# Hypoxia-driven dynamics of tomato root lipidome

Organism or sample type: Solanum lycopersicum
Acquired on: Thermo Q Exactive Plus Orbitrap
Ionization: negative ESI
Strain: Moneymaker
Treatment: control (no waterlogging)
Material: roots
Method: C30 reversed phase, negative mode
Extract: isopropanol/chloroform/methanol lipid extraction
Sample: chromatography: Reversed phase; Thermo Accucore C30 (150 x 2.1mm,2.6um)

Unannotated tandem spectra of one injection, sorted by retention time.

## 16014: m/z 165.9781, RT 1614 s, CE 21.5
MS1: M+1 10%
95.9030  2, 165.9781  100

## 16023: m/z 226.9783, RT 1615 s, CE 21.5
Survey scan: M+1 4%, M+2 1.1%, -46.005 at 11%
68.9943  8, 71.0379  2, 112.9843  100, 158.9753  2

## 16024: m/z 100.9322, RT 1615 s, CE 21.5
99.9244  37, 100.9246  48, 100.9322  100, 100.9445  22, 100.9661  1, 101.0234  1

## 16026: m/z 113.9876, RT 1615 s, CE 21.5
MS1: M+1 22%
57.0331  2, 59.0488  6, 68.9943  100, 69.9976  84, 70.9354  6, 97.9298  6, 113.9876  16

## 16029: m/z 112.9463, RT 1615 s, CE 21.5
59.0488  2, 68.9943  100

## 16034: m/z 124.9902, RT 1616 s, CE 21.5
81.0333  11, 81.9690  11, 96.9586  90, 124.9903  100

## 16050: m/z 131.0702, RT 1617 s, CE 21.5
70.9369  66, 85.0645  60, 87.0437  100, 99.9240  31, 106.9334  13, 113.9251  86, 131.0701  77

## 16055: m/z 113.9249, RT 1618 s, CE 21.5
57.0330  2, 59.0486  5, 68.9943  100, 69.9976  85, 97.9297  6, 113.9249  36

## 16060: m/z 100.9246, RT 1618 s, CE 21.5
57.0330  2, 100.9246  100

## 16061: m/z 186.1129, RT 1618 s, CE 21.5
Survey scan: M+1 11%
57.9742  4, 93.9657  3, 115.9197  3, 125.0960  42, 127.8882  7, 139.8883  7, 140.0806  3, 141.9042  8, 142.8974  20, 158.8920  32, 186.1127  100

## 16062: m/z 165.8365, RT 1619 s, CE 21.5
109.8685  2, 116.0716  2, 149.8813  2, 150.0088  2, 165.8364  100

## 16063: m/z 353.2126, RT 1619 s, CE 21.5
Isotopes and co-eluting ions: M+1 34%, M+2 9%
69.7002  16, 75.5220  2, 86.7705  2, 149.0459  2, 259.2714  2, 260.5850  2, 353.2122  100

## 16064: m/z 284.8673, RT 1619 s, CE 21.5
112.9843  7, 144.0909  4, 152.9517  4, 158.8892  9, 252.8771  100, 284.8679  5

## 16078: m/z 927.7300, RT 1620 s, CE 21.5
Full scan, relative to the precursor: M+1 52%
296.7088  89, 368.4319  99, 391.8406  100, 420.0952  87

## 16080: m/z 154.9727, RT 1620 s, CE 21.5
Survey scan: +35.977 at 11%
58.9900  12, 60.9856  28, 68.9942  20, 83.0487  2, 101.0375  2, 109.0082  1, 110.9414  2, 110.9831  2, 111.0439  3, 111.0800  3, 112.9843  100, 154.9733  3

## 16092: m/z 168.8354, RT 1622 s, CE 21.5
71.0487  7, 82.0395  2, 97.0643  9, 125.0594  5, 125.0959  69, 134.8638  5, 168.8353  100

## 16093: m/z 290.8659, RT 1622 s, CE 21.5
55.8991  2, 70.0436  2, 80.0318  2, 108.1000  2, 112.9844  8, 134.0360  2, 164.8880  12, 258.8759  100, 284.9928  2, 290.8670  3

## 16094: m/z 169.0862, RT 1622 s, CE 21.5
69.9186  40, 71.0446  3, 71.0487  11, 97.0645  8, 125.0599  7, 125.0959  100, 132.8673  5, 134.8646  8, 169.0858  41

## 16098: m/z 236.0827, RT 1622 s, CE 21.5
82.0761  8, 87.9238  15, 91.9300  23, 91.9644  6, 103.9188  52, 123.9452  7, 145.9301  15, 146.9376  15, 174.0088  23, 176.0243  69, 178.0399  100, 184.7870  7, 190.9274  9, 200.1201  6, 203.8642  9, 203.9403  21, 204.9402  15, 223.0083  6, 236.0836  25

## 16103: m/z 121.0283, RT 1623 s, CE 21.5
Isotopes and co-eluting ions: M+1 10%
69.9671  2, 94.0285  5, 121.0282  100

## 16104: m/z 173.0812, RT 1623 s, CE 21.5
59.0123  8, 68.9031  3, 68.9938  4, 69.9135  8, 69.9176  28, 78.9530  4, 99.9243  7, 107.1109  3, 111.0803  55, 112.9841  3, 115.9198  4, 116.9274  7, 127.1114  7, 128.8801  10, 129.0545  5, 129.0906  9, 129.8781  60, 156.8935  5, 173.0812  100

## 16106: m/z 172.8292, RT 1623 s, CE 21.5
57.0330  2, 57.0850  2, 59.0123  4, 72.0541  2, 111.0802  30, 112.9842  4, 115.0381  2, 127.1117  4, 128.8797  3, 129.0913  2, 129.8780  15, 145.0339  2, 154.9469  2, 155.8856  2, 156.8936  3, 172.8298  100

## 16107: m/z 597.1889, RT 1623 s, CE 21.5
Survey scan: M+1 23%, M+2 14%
51.8998  5, 100.9322  17, 112.9839  9, 115.9194  44, 158.9745  100, 202.8160  5, 256.0263  5, 449.5342  5, 509.0276  6

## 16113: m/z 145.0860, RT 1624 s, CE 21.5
69.9227  2, 69.9268  11, 83.0487  9, 99.0800  5, 99.9246  8, 100.9322  36, 101.0594  10, 101.9323  4, 115.9194  100, 116.9194  9, 116.9271  4, 127.0388  2, 145.0860  9

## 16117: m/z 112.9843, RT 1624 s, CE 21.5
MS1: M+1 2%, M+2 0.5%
59.0487  2, 68.9943  100, 70.9005  1, 112.9843  10

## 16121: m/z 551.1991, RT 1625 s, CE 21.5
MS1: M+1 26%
68.9942  11, 112.9843  100

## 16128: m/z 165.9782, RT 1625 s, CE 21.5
122.0235  3, 122.0598  3, 139.8288  2, 165.9781  100

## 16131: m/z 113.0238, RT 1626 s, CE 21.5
57.0331  1, 59.0488  2, 68.9943  100

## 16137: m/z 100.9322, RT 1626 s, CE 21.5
52.9949  1, 100.9322  100

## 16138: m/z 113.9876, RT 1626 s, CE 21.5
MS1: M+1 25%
57.0331  2, 59.0486  4, 68.9943  100, 69.9976  96, 89.8914  1, 90.9292  1, 94.9019  1, 97.9299  6, 100.8871  2, 113.9876  21
